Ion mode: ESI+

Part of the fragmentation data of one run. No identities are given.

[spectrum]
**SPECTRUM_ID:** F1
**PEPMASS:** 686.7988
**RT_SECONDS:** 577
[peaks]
1. 82.0715, 32.4
2. 108.0876, 41.9
3. 131.0833, 33.8
4. 185.9846, 31.1
5. 190.9021, 33.8
6. 196.1401, 41.9
7. 211.2139, 37.8
8. 217.1090, 41.9
9. 223.0983, 31.1
10. 225.9957, 33.8
11. 228.1328, 50.0
12. 235.1285, 32.4
13. 302.2098, 66.2
14. 311.0143, 37.8
15. 342.2168, 41.9
16. 361.3015, 43.2
17. 390.2414, 35.1
18. 391.0855, 31.1
19. 401.2345, 36.5
20. 405.7960, 31.1
21. 427.2665, 31.1
22. 427.3017, 58.1
23. 467.8359, 35.1
24. 485.4191, 36.5
25. 525.8581, 32.4
26. 554.3734, 41.9
27. 570.3937, 54.1
28. 621.3531, 39.2
29. 627.3082, 32.4
30. 651.5161, 37.8
31. 663.9937, 31.1
32. 683.0995, 40.5
33. 683.3476, 37.8
34. 683.5363, 100.0
35. 684.5420, 58.1
36. 684.8184, 52.7

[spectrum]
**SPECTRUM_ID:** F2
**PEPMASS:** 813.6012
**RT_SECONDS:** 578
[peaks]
1. 99.0811, 9.4
2. 161.1157, 8.5
3. 175.1325, 17.5
4. 195.1542, 13.2
5. 205.1204, 11.3
6. 233.2080, 15.6
7. 244.1444, 10.9
8. 244.1757, 11.3
9. 244.8826, 9.0
10. 308.8345, 11.3
11. 311.1463, 10.9
12. 345.1553, 8.5
13. 351.7342, 11.3
14. 385.2133, 13.2
15. 401.0748, 13.7
16. 446.2834, 14.1
17. 493.3265, 9.9
18. 529.3538, 11.3
19. 535.4512, 12.3
20. 567.3615, 9.9
21. 583.8690, 15.6
22. 605.3751, 10.4
23. 647.2744, 9.4
24. 681.5102, 9.4
25. 733.3163, 12.3
26. 774.2537, 10.9
27. 809.6015, 23.6
28. 809.6514, 9.4
29. 810.1248, 10.4
30. 810.5788, 30.2
31. 810.7083, 9.4
32. 811.3057, 19.3
33. 811.5444, 16.5
34. 811.6227, 13.2
35. 811.8079, 10.9
36. 813.6055, 100.0

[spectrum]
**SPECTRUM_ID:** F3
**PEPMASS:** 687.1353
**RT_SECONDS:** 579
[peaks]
1. 99.0814, 14.0
2. 108.0822, 7.8
3. 117.0894, 11.6
4. 163.0779, 8.1
5. 175.1518, 7.5
6. 176.0826, 7.5
7. 186.1264, 14.3
8. 214.1372, 8.1
9. 214.8559, 7.0
10. 244.1647, 6.7
11. 248.1557, 7.5
12. 281.2462, 7.3
13. 346.7663, 6.7
14. 397.2994, 7.3
15. 441.3180, 13.5
16. 457.3885, 6.7
17. 525.4016, 7.5
18. 569.3875, 8.4
19. 669.1310, 7.5
20. 683.5510, 9.4
21. 684.4851, 9.4
22. 685.3900, 9.4
23. 685.4393, 47.4
24. 685.5612, 21.0
25. 687.1377, 100.0

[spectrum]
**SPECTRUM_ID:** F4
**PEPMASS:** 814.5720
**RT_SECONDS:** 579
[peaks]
1. 145.0775, 9.1
2. 157.1249, 7.7
3. 181.0318, 9.4
4. 217.1027, 8.5
5. 237.1029, 8.8
6. 254.1783, 9.9
7. 261.1436, 6.2
8. 273.0686, 6.8
9. 311.2885, 6.0
10. 349.1534, 5.7
11. 351.1561, 6.8
12. 415.2463, 7.4
13. 416.0365, 6.0
14. 463.8962, 6.2
15. 486.3662, 7.9
16. 501.2808, 5.7
17. 557.3268, 6.8
18. 557.4152, 5.7
19. 587.2657, 6.5
20. 618.7098, 6.0
21. 626.5894, 7.4
22. 649.4402, 7.7
23. 661.4508, 6.5
24. 675.5173, 7.4
25. 679.2482, 7.1
26. 698.5037, 6.0
27. 795.5349, 6.2
28. 810.2332, 7.7
29. 810.5726, 11.1
30. 811.3193, 11.3
31. 811.5015, 10.5
32. 811.5773, 7.1
33. 811.6066, 8.8
34. 812.1169, 14.5
35. 812.6399, 18.7
36. 814.5734, 100.0

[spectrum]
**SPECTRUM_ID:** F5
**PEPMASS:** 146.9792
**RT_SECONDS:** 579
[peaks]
1. 116.9647, 7.5
2. 123.9650, 100.0
3. 131.9631, 3.4
4. 132.9668, 3.4
5. 133.9570, 11.3
6. 134.9645, 3.8
7. 146.9801, 14.1

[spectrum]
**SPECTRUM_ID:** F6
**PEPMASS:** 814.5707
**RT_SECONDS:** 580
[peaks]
1. 99.0798, 7.8
2. 149.0998, 4.8
3. 185.8426, 4.8
4. 215.9852, 4.6
5. 243.1806, 6.6
6. 286.8605, 6.1
7. 343.2098, 4.4
8. 361.1320, 4.8
9. 369.9366, 4.2
10. 375.0598, 5.2
11. 400.2570, 4.2
12. 409.2721, 9.0
13. 427.1953, 4.2
14. 468.3094, 6.3
15. 475.3545, 4.2
16. 497.3242, 5.7
17. 498.2932, 4.8
18. 517.3248, 4.4
19. 551.3788, 4.2
20. 551.7165, 5.5
21. 569.3745, 4.2
22. 590.7365, 4.8
23. 641.4219, 8.1
24. 706.6962, 4.2
25. 723.5129, 5.3
26. 766.4122, 5.0
27. 787.1558, 5.9
28. 794.5042, 4.4
29. 810.5985, 7.0
30. 810.9763, 4.6
31. 811.2971, 4.2
32. 811.5988, 7.8
33. 811.6942, 7.8
34. 812.0547, 9.0
35. 812.6150, 8.5
36. 814.5689, 100.0

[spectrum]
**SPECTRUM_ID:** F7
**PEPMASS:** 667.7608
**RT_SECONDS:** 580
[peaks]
1. 81.0277, 35.4
2. 117.0885, 39.6
3. 183.0623, 41.7
4. 195.1426, 50.0
5. 214.1376, 34.4
6. 215.1531, 36.5
7. 229.1446, 36.5
8. 233.1709, 39.6
9. 273.1900, 44.8
10. 292.8514, 29.2
11. 301.2943, 33.3
12. 325.2175, 28.1
13. 331.2279, 37.5
14. 389.2432, 40.6
15. 409.3315, 31.3
16. 414.3545, 31.3
17. 432.0398, 35.4
18. 445.3055, 33.3
19. 447.2928, 39.6
20. 467.3174, 83.3
21. 525.3577, 30.2
22. 554.8752, 35.4
23. 583.8983, 44.8
24. 584.7864, 38.5
25. 631.4061, 32.3
26. 637.1608, 34.4
27. 660.1130, 32.3
28. 664.4861, 34.4
29. 665.2844, 40.6
30. 665.3378, 29.2
31. 665.4450, 100.0
32. 665.5328, 36.5

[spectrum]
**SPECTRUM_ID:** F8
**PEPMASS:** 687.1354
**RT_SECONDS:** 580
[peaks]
1. 81.0292, 9.7
2. 123.0822, 8.6
3. 161.1262, 6.8
4. 180.8667, 8.1
5. 213.1068, 6.5
6. 225.0762, 7.1
7. 230.1621, 7.3
8. 244.1600, 12.8
9. 247.8194, 8.6
10. 267.0647, 8.4
11. 279.1678, 8.6
12. 290.8300, 10.7
13. 311.1585, 8.4
14. 327.1806, 6.5
15. 331.2308, 12.8
16. 408.7625, 7.6
17. 409.7648, 6.3
18. 459.7074, 7.3
19. 503.3210, 7.3
20. 639.8859, 6.8
21. 661.4725, 9.2
22. 667.4647, 9.7
23. 667.7863, 9.2
24. 670.3906, 6.5
25. 683.5375, 40.8
26. 684.4262, 8.9
27. 684.4996, 9.2
28. 684.5405, 13.6
29. 685.4341, 18.1
30. 685.5399, 12.6
31. 687.1310, 100.0

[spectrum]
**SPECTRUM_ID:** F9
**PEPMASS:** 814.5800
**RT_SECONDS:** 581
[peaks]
1. 84.0518, 4.5
2. 115.0766, 5.2
3. 185.1319, 5.4
4. 253.8442, 5.9
5. 254.1764, 5.5
6. 257.0494, 5.7
7. 267.1555, 5.9
8. 268.9605, 4.1
9. 283.2704, 4.3
10. 298.2068, 10.4
11. 307.2285, 5.0
12. 309.2332, 4.1
13. 313.2015, 5.7
14. 325.2150, 5.9
15. 336.9693, 4.3
16. 410.9275, 3.9
17. 467.8094, 8.2
18. 473.0547, 4.1
19. 484.0274, 5.0
20. 591.4046, 4.1
21. 612.4059, 5.0
22. 650.2820, 4.5
23. 651.0518, 5.0
24. 692.9873, 4.7
25. 705.9972, 4.5
26. 706.5896, 4.8
27. 706.8007, 5.2
28. 711.1275, 4.7
29. 769.3509, 6.1
30. 810.8103, 5.2
31. 811.6149, 5.4
32. 811.8896, 4.1
33. 812.0955, 4.1
34. 812.6019, 14.1
35. 813.0630, 7.7
36. 814.5739, 100.0

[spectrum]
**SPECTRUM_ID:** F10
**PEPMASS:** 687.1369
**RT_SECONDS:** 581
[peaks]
1. 124.0848, 6.9
2. 180.0929, 5.6
3. 191.0220, 5.6
4. 195.1157, 5.8
5. 233.1831, 6.5
6. 286.8601, 6.1
7. 313.1957, 5.6
8. 361.2462, 6.7
9. 379.2479, 5.8
10. 403.2493, 7.4
11. 404.2644, 6.7
12. 438.2854, 7.0
13. 454.9660, 6.0
14. 625.6046, 6.1
15. 626.6153, 6.5
16. 668.1118, 5.8
17. 677.3815, 7.8
18. 680.1498, 7.2
19. 681.8770, 6.3
20. 683.4378, 9.2
21. 683.4808, 6.0
22. 683.5373, 11.4
23. 684.5326, 8.7
24. 684.6229, 6.0
25. 684.8109, 10.5
26. 685.2994, 6.7
27. 685.4312, 27.1
28. 685.5548, 9.7
29. 687.1357, 100.0

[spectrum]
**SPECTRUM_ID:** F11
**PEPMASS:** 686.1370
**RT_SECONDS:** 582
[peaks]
1. 117.0867, 37.8
2. 132.1053, 25.2
3. 179.1363, 28.8
4. 183.1017, 28.8
5. 207.2103, 25.2
6. 230.0428, 28.8
7. 243.1540, 33.3
8. 248.1711, 27.0
9. 268.1164, 28.8
10. 271.1164, 26.1
11. 305.1973, 27.9
12. 316.2049, 34.2
13. 323.2578, 27.0
14. 324.8771, 24.3
15. 366.1469, 28.8
16. 390.2535, 37.8
17. 393.1862, 27.9
18. 417.2888, 29.7
19. 574.8854, 26.1
20. 605.0939, 27.9
21. 667.4641, 23.4
22. 670.9612, 26.1
23. 679.4803, 33.3
24. 682.5993, 30.6
25. 683.3645, 47.8
26. 683.4106, 34.2
27. 683.4848, 25.2
28. 683.5502, 100.0
29. 684.5430, 46.8

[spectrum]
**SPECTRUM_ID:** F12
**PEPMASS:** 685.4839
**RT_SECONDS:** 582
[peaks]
1. 117.0891, 18.9
2. 198.1174, 27.0
3. 219.1758, 17.6
4. 247.1571, 24.3
5. 253.1925, 16.9
6. 267.1709, 25.7
7. 283.2422, 18.9
8. 293.1309, 18.9
9. 319.1791, 16.9
10. 350.9570, 15.5
11. 359.2376, 20.9
12. 379.2233, 20.9
13. 387.2305, 27.7
14. 403.2292, 25.0
15. 429.3006, 23.7
16. 441.0998, 16.2
17. 501.4514, 20.3
18. 505.3668, 16.9
19. 506.0301, 18.9
20. 525.8571, 43.9
21. 668.7869, 17.6
22. 682.4666, 35.1
23. 682.6113, 23.0
24. 683.0549, 29.1
25. 683.2764, 21.6
26. 683.3483, 33.8
27. 683.5488, 100.0
